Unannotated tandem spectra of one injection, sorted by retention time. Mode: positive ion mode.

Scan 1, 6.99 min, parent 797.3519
[216.0736] 0.179
[217.0789] 0.035
[395.1449] 0.205
[396.1488] 0.051
[425.1921] 1.000
[426.1956] 0.269
[427.1974] 0.042
[597.1755] 0.067
[598.1796] 0.031

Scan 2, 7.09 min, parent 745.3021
[137.0573] 0.488
[138.0621] 0.047
[163.0720] 0.052
[423.1740] 0.032
[443.1115] 0.030
[457.1281] 0.075
[473.1233] 0.038
[475.1382] 0.177
[476.1396] 0.071
[487.1406] 0.102
[488.1450] 0.059
[596.1693] 0.050
[611.1901] 1.000
[612.1948] 0.388
[613.1978] 0.085
[621.2479] 0.077
[622.2518] 0.046

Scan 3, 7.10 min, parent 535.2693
[119.0800] 0.035
[133.1015] 0.044
[139.0372] 0.374
[147.1154] 0.058
[153.0514] 0.136
[166.0595] 0.044
[167.0679] 0.135
[177.0526] 0.048
[181.0839] 0.153
[203.0664] 0.035
[205.0823] 0.051
[215.0699] 0.035
[230.0931] 0.039
[233.1145] 0.035
[273.1490] 0.039
[297.1494] 0.049
[299.0882] 0.038
[305.1029] 0.041
[315.0859] 0.138
[326.0725] 0.060
[329.1038] 0.048
[331.1200] 0.037
[341.1003] 1.000
[342.1051] 0.263
[343.1154] 0.054
[351.1969] 0.041
[365.2103] 0.093
[381.1324] 0.146
[382.1340] 0.055
[395.1469] 0.038
[395.2562] 0.035
[517.2594] 0.162
[518.2655] 0.056
[532.2805] 0.055
[533.2849] 0.124
[535.2688] 0.902

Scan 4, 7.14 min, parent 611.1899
[413.1021] 0.028
[414.1064] 0.014
[425.1919] 0.013
[441.0952] 0.016
[459.1086] 0.020
[547.1379] 0.069
[548.1409] 0.037
[565.1489] 0.017
[567.1570] 0.010
[578.1549] 0.046
[579.1599] 0.021
[581.1450] 0.033
[582.1470] 0.013
[595.1650] 0.028
[596.1667] 0.302
[597.1702] 0.111
[598.1725] 0.025
[611.1910] 1.000

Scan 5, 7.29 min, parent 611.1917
[317.2084] 0.091
[318.2075] 0.026
[413.1002] 0.035
[441.0948] 0.017
[459.1062] 0.020
[535.1345] 0.010
[547.1387] 0.072
[548.1453] 0.019
[550.1606] 0.009
[565.1479] 0.015
[578.1553] 0.033
[579.1576] 0.018
[580.1640] 0.010
[581.1417] 0.030
[595.1639] 0.020
[596.1678] 0.291
[597.1696] 0.117
[598.1755] 0.019
[611.1905] 1.000

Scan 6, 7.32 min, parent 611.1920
[317.2089] 0.028
[413.1050] 0.026
[441.0853] 0.017
[459.1078] 0.024
[473.1265] 0.013
[475.1387] 0.019
[547.1368] 0.099
[548.1446] 0.030
[553.1387] 0.012
[565.1471] 0.021
[578.1577] 0.064
[579.1626] 0.031
[581.1466] 0.036
[582.1363] 0.010
[595.1590] 0.026
[596.1685] 0.328
[597.1687] 0.117
[598.1793] 0.030
[611.1906] 1.000

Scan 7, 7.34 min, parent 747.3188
[137.0568] 0.226
[163.0726] 0.454
[164.0745] 0.041
[325.1378] 0.043
[347.1239] 0.176
[348.1293] 0.031
[407.1458] 0.422
[408.1492] 0.151
[417.1294] 0.036
[475.1383] 0.306
[476.1417] 0.094
[477.1483] 0.044
[489.1571] 0.123
[490.1560] 0.035
[596.1671] 0.073
[597.1703] 0.063
[611.1912] 1.000
[612.1949] 0.447
[613.1951] 0.107
[614.2014] 0.040
[623.2646] 0.046

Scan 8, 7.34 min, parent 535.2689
[153.0526] 0.077
[163.0753] 0.044
[167.0667] 0.059
[195.0851] 0.043
[299.0871] 0.052
[315.0851] 0.083
[326.0699] 0.047
[341.1009] 1.000
[342.1050] 0.302
[351.0819] 0.043
[381.1305] 0.211
[382.1326] 0.050
[395.1453] 0.044
[517.2578] 0.181
[518.2602] 0.048
[533.2515] 0.086
[535.2699] 0.852

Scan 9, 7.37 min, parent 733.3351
[361.2314] 0.122
[362.2417] 0.035
[363.1561] 0.333
[363.2455] 0.133
[364.1554] 0.079
[364.2529] 0.034
[365.1071] 0.162
[365.2655] 0.292
[366.2675] 0.039
[381.1646] 0.041
[393.1663] 0.302
[394.1664] 0.093
[411.1775] 0.108
[437.3021] 0.035
[716.2618] 0.043
[717.2748] 0.061
[731.2840] 1.000

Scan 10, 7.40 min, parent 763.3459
[137.0579] 0.093
[393.1655] 1.000
[394.1694] 0.218
[395.1697] 0.134
[411.1740] 0.141
[611.1926] 0.057
[717.2645] 0.234
[718.2656] 0.082
[761.2787] 0.050

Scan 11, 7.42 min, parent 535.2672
[107.0461] 0.048
[139.0379] 0.066
[309.0734] 0.048
[315.0878] 0.141
[329.0980] 0.080
[341.0992] 0.890
[342.1023] 0.228
[343.0989] 0.046
[381.1281] 0.100
[382.1381] 0.060
[517.2559] 0.188
[518.2637] 0.052
[533.2474] 0.093
[535.2690] 1.000

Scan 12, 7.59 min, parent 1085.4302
[377.1347] 1.000
[378.1387] 0.219
[379.1421] 0.034
[395.1451] 0.135

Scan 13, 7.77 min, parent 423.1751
[201.0510] 0.121
[216.0734] 1.000
[217.0774] 0.086
[365.1075] 0.060
[423.1743] 0.275

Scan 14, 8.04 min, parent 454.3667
[109.0996] 0.029
[201.1602] 0.031
[218.1891] 0.066
[333.1649] 0.031
[419.3375] 0.033
[436.3549] 0.567
[437.3611] 0.186
[454.3674] 1.000

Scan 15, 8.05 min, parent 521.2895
[139.0367] 1.000
[140.0401] 0.097
[153.0521] 0.041
[163.0348] 0.067
[167.0677] 0.307
[168.0698] 0.040
[181.0835] 0.032
[205.0827] 0.037
[219.0983] 0.034
[243.0969] 0.036
[257.1147] 0.040
[259.1300] 0.038
[291.0818] 0.036
[315.0842] 0.034
[367.2232] 0.146
[383.2574] 0.059
[395.2557] 0.088
[521.2941] 0.048

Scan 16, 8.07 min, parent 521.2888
[139.0364] 1.000
[140.0401] 0.110
[153.0528] 0.040
[163.0370] 0.087
[167.0681] 0.273
[168.0723] 0.032
[181.0843] 0.041
[205.0853] 0.044
[243.0999] 0.041
[257.1135] 0.046
[291.0835] 0.050
[367.2260] 0.105
[368.2293] 0.033
[383.2580] 0.051
[395.2565] 0.077
[521.2877] 0.068

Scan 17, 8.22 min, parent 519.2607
[167.0678] 0.039
[251.0443] 0.033
[307.1065] 0.105
[327.0818] 0.022
[341.0993] 0.095
[342.1055] 0.026
[363.1716] 0.144
[364.1709] 0.043
[419.2288] 0.021
[479.3500] 0.039
[517.2581] 0.058
[519.2593] 1.000

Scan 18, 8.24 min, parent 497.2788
[441.2166] 0.247
[495.3442] 0.155
[497.2802] 1.000

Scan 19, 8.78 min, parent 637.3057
[147.1145] 0.091
[295.1076] 0.035
[337.0224] 0.331
[338.0251] 0.039
[393.0854] 0.418
[394.0886] 0.054
[469.1183] 0.067
[525.1794] 0.315
[526.1824] 0.101
[581.2418] 1.000
[582.2448] 0.303
[583.2502] 0.077
[637.3052] 0.306

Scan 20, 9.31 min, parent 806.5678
[86.0954] 0.093
[121.0986] 0.031
[146.9799] 0.989
[164.9890] 0.056
[184.0708] 0.105
[263.2344] 0.035
[467.2523] 0.061
[601.5167] 0.315
[602.5227] 0.142
[603.5314] 0.036
[623.5005] 0.770
[624.5037] 0.245
[625.5073] 0.078
[747.4970] 0.788
[748.4978] 0.336
[749.5020] 0.063
[806.5701] 1.000

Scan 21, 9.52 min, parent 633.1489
[223.0614] 0.078
[224.0603] 0.047
[225.0581] 0.093
[226.0534] 0.033
[285.0079] 0.043
[286.0087] 0.050
[287.0068] 0.062
[299.0616] 0.053
[301.0584] 0.090
[355.0721] 0.153
[356.0719] 0.090
[357.0657] 0.170
[358.0694] 0.033
[360.0319] 0.039
[361.0200] 0.054
[362.0223] 0.038
[373.0955] 0.044
[633.1489] 1.000

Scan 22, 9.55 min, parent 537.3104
[282.2748] 0.099
[283.2779] 0.039
[317.2089] 0.141
[341.1000] 0.357
[341.2036] 0.045
[342.1060] 0.091
[381.1346] 0.054
[517.2639] 0.062
[535.2661] 0.352
[537.3112] 1.000

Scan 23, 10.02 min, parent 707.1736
[223.0625] 0.066
[224.0651] 0.032
[225.0437] 0.033
[227.0363] 0.026
[285.0039] 0.025
[287.0051] 0.029
[299.0587] 0.048
[300.0643] 0.053
[301.0565] 0.053
[355.0685] 0.078
[356.0698] 0.046
[357.0668] 0.120
[359.0246] 0.028
[360.0303] 0.038
[360.9995] 0.027
[371.0985] 0.026
[373.0950] 0.034
[431.0851] 0.039
[707.1680] 1.000

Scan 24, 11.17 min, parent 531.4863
[341.1037] 0.083
[517.2503] 0.039
[531.4864] 1.000

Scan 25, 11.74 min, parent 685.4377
[685.4357] 1.000

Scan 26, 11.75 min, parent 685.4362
[685.3150] 0.009
[685.4371] 1.000

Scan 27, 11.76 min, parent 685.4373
[683.4371] 0.006
[685.4356] 1.000

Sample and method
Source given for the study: food metagenome
Acquired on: maXis
Setting: liquid
Extract: ethanol-water (9:1)
Food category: beverage_alcoholic
Material: beverage
Method: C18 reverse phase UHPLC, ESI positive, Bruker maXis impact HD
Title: GFOP - Food - Beverage - Data set 1
